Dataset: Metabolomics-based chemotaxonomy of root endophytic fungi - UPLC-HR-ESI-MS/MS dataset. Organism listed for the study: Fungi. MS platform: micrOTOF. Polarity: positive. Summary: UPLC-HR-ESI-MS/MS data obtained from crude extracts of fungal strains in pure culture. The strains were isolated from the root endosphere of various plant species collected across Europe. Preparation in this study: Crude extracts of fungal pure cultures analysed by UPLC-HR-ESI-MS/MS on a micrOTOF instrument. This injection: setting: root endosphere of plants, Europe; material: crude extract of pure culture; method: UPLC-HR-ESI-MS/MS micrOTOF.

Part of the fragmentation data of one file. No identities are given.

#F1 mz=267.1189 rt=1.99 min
(98.063 183); (102.116 432); (102.123 999); (102.129 988); (102.136 454); (107.954 135); (112.077 216); (112.084 238); (113.081 154); (119.089 157); (119.096 135); (122.102 172); (123.121 165); (126.956 220); (126.963 201); (134.095 227); (134.102 241); (140.080 168); (140.088 176); (149.090 198); (149.098 183); (153.040 157)

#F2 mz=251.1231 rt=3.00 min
(96.042 249); (96.048 272); (96.080 267); (96.086 354); (96.092 226); (102.952 313); (102.959 249); (105.057 424); (105.064 999); (105.070 995); (105.077 433); (109.059 230); (109.066 309); (109.072 203); (115.963 170); (124.081 249); (130.973 230); (130.980 212); (131.082 239); (131.089 244); (149.090 216); (151.074 175)

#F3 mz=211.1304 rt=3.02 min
(95.043 101); (95.049 164); (95.055 154); (95.074 482); (95.080 999); (95.086 964); (95.092 448); (105.070 331); (106.075 120); (109.066 233); (110.056 95); (110.103 129); (111.004 95); (111.038 240); (119.054 107); (119.075 129); (133.045 161); (133.097 438); (134.102 148); (171.087 91); (195.101 154); (196.096 91)
